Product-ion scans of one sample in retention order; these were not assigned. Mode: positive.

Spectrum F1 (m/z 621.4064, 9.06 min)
# M/Z, rel. int.
239.0146, 297
267.0850, 139
285.0161, 119
295.0784, 194
313.2286, 303
323.1480, 181
337.1012, 999
338.1063, 261
357.2578, 222
393.1939, 153
551.3328, 147
567.2876, 134
619.4647, 104
621.4081, 901

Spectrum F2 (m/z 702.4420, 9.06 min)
# M/Z, rel. int.
305.0692, 220
321.0598, 280
349.0514, 408
351.0694, 999
352.0648, 262
365.1333, 384
367.0603, 476
369.0821, 919
425.1340, 472
698.9579, 276
699.4595, 494
699.9800, 555
700.4389, 221
702.4335, 253

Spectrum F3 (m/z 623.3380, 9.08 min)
# M/Z, rel. int.
269.1354, 103
269.2045, 110
309.2099, 120
313.2299, 171
314.2309, 117
325.1989, 137
337.0974, 259
338.1061, 155
357.2625, 117
393.2014, 172
437.2217, 131
620.4288, 96
621.4106, 999
623.3365, 881

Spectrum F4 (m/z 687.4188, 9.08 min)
# M/Z, rel. int.
125.0964, 93
189.1099, 95
227.1242, 181
233.0845, 94
261.1080, 98
277.0712, 93
337.1050, 106
355.0521, 109
369.0786, 120
397.2165, 104
571.3922, 160
684.4381, 100
685.4655, 338
687.4196, 999

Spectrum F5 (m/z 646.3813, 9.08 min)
# M/Z, rel. int.
193.0078, 119
205.0822, 121
264.9917, 120
267.0073, 175
283.0116, 131
295.0047, 131
310.9998, 236
313.0116, 154
337.1061, 209
365.1365, 237
643.3943, 999
643.4707, 388
644.3920, 555
644.4979, 132

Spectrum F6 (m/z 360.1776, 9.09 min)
# M/Z, rel. int.
105.0284, 999
106.0309, 150
133.0572, 37
163.0722, 547
165.0775, 41
330.1514, 30
340.2206, 30

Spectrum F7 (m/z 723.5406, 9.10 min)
# M/Z, rel. int.
115.0714, 147
117.0844, 221
157.1028, 163
159.1317, 160
175.1282, 428
215.1608, 221
233.1739, 403
291.2202, 274
337.1040, 178
349.2499, 138
365.1346, 150
407.3029, 163
721.3745, 999
721.4677, 260

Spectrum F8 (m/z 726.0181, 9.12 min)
# M/Z, rel. int.
117.0874, 999
157.1202, 299
173.1152, 213
175.1283, 559
176.1355, 221
186.1212, 288
233.1735, 269
291.2241, 206
309.2264, 221
337.1035, 244
505.3394, 218
723.4020, 302
723.4830, 541
724.4810, 357

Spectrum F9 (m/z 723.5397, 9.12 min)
# M/Z, rel. int.
117.0873, 380
175.1289, 480
176.1320, 125
177.1109, 134
233.1704, 243
270.7101, 114
291.2160, 195
337.1016, 102
365.1413, 107
389.2502, 87
407.2979, 85
561.3521, 84
621.3216, 131
721.3764, 999

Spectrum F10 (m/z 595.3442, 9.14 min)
# M/Z, rel. int.
257.0279, 26
258.0312, 35
259.0286, 24
297.2786, 13
409.1461, 16
465.2104, 46
466.2133, 24
483.2190, 14
493.2787, 18
521.2700, 23
539.2823, 235
540.2805, 51
593.3256, 13
595.3430, 999

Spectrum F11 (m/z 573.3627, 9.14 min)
# M/Z, rel. int.
139.0356, 41
167.0335, 46
183.0256, 99
193.0101, 51
211.0219, 206
239.0157, 210
257.0258, 999
258.0268, 126
275.0393, 38
337.1053, 88
571.3494, 30
571.3989, 38

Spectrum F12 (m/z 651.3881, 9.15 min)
# M/Z, rel. int.
204.9885, 60
207.0031, 198
232.9832, 85
250.9957, 70
278.9879, 765
279.9940, 143
297.0012, 142
335.0490, 127
337.1039, 999
338.1074, 133
353.0572, 83
409.1276, 84
649.3944, 48
649.4781, 49

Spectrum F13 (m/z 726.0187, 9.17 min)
# M/Z, rel. int.
117.0869, 963
157.1197, 281
175.1305, 738
186.1211, 242
233.1717, 999
244.1640, 243
291.2128, 437
389.2497, 197
407.2983, 285
447.2935, 248
505.3339, 320
563.3746, 222
621.4166, 267
726.0203, 272

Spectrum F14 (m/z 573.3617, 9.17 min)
# M/Z, rel. int.
165.0155, 81
167.0295, 88
171.0252, 669
183.0260, 186
193.0109, 128
211.0202, 401
212.0282, 87
239.0164, 366
241.1911, 55
243.0128, 215
257.0260, 999
258.0305, 63
261.0225, 63
337.1061, 99

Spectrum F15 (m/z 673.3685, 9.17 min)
# M/Z, rel. int.
251.1293, 67
279.1213, 212
379.1440, 58
379.1869, 51
407.2032, 510
408.2061, 151
435.2059, 49
543.2305, 101
544.2343, 71
599.2903, 86
617.3066, 113
618.3132, 53
671.4688, 50
673.3700, 999

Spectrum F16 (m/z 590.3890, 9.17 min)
# M/Z, rel. int.
165.0165, 66
167.0306, 45
183.0260, 111
209.0065, 154
211.0239, 48
237.0000, 175
239.0157, 100
255.0130, 47
257.0266, 999
258.0292, 77
311.0702, 61
313.0873, 33
537.2617, 46

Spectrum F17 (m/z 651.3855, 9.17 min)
# M/Z, rel. int.
207.0049, 140
232.9813, 76
250.9907, 71
260.9785, 74
278.9883, 999
279.9850, 50
296.9970, 223
335.0546, 82
337.1021, 850
338.1036, 192
353.0637, 74
409.1276, 135
465.2035, 65
649.4510, 45

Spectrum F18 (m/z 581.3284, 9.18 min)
# M/Z, rel. int.
142.1251, 58
152.1111, 61
185.0829, 61
207.1700, 55
223.0219, 104
305.1328, 124
335.2136, 76
405.1772, 78
407.2065, 76
452.1866, 63
479.2557, 347
481.2760, 95
579.4009, 110
581.3298, 999

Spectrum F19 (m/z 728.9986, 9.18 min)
# M/Z, rel. int.
157.1181, 204
175.1275, 306
186.1212, 312
215.1408, 184
233.1714, 296
389.2507, 235
447.2902, 265
448.2881, 143
505.3358, 183
563.3732, 175
622.4200, 165
679.4570, 178
726.4789, 385
729.0001, 999

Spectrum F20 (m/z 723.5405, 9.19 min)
# M/Z, rel. int.
115.0706, 243
117.0874, 999
157.1192, 466
175.1299, 817
186.1202, 369
233.1729, 852
291.2139, 467
389.2510, 325
407.2968, 221
425.3085, 210
447.2946, 239
505.3344, 269
542.4361, 480
721.3790, 305

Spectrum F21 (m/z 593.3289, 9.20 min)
# M/Z, rel. int.
167.0293, 66
199.1282, 53
239.0148, 123
257.0266, 410
258.0308, 96
310.3084, 55
361.1205, 55
463.1848, 89
481.1971, 81
537.2632, 383
538.2717, 64
539.2759, 67
591.3836, 70
593.3290, 999

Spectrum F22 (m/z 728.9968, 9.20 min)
# M/Z, rel. int.
117.0869, 343
175.1293, 491
233.1721, 233
244.1671, 155
331.2213, 159
389.2565, 224
447.2913, 247
505.3367, 271
563.3704, 240
621.4252, 176
726.0222, 165
726.4700, 273
727.4827, 181
728.9943, 999

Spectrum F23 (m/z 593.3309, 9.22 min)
# M/Z, rel. int.
111.0780, 144
124.1075, 130
199.1298, 152
211.0219, 181
239.0179, 162
257.0274, 851
437.2236, 136
481.1948, 202
537.2629, 307
538.2669, 189
539.2709, 139
590.3962, 137
591.3969, 254
593.3248, 999

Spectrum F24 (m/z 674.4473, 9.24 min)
# M/Z, rel. int.
249.0748, 162
277.0634, 303
279.1209, 480
305.0643, 688
305.1337, 165
306.0709, 159
323.0718, 999
324.0796, 278
333.1297, 335
351.1431, 277
379.1350, 862
407.2022, 380
435.2021, 285
509.2790, 323

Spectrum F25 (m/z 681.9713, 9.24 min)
# M/Z, rel. int.
117.0869, 31
175.1292, 38
203.1279, 69
233.1715, 54
327.1415, 44
337.1023, 119
338.1099, 81
365.1350, 458
365.1922, 31
366.1376, 135
679.4001, 999
680.4083, 558

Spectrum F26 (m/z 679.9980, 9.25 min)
# M/Z, rel. int.
175.1363, 40
215.1477, 41
221.1320, 46
229.0346, 69
337.1030, 500
338.1018, 84
365.1331, 999
366.1396, 129
395.2568, 37
401.2184, 38
437.2098, 41
637.4434, 39
677.3923, 205
677.4545, 76

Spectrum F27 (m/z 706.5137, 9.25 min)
# M/Z, rel. int.
133.0824, 118
215.1443, 157
331.2070, 179
337.0976, 149
365.1344, 999
366.1375, 312
377.3175, 242
540.4707, 169
542.4522, 223
543.4490, 268
703.3792, 365
703.4413, 141
703.5336, 123
704.3923, 181

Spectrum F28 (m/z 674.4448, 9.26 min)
# M/Z, rel. int.
249.0760, 204
277.0733, 189
279.1171, 221
295.0773, 234
305.0634, 999
305.1430, 212
323.0753, 993
331.1133, 161
333.1292, 202
351.1383, 240
379.1327, 490
407.1993, 283
435.1950, 292
436.1987, 176

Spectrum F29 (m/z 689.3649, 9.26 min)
# M/Z, rel. int.
117.0857, 62
197.0052, 136
217.0172, 58
233.0864, 101
423.1971, 105
479.2600, 724
480.2664, 132
497.2681, 254
498.2626, 80
633.3049, 70
634.2988, 60
687.4089, 246
687.4931, 211
689.3617, 999

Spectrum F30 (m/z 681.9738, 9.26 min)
# M/Z, rel. int.
87.0386, 45
117.0884, 47
197.0061, 86
271.0777, 65
289.0905, 38
337.1019, 145
338.1136, 43
345.1551, 60
365.1343, 363
366.1371, 130
401.2145, 114
679.4017, 999
679.5076, 35
680.4042, 447

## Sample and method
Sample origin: Homo sapiens
Instrument: maXis
Study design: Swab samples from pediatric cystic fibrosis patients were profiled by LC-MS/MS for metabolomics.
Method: maXis LC-MS/MS
Clinical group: pediatric cystic fibrosis
Project: Pediatric CF samples
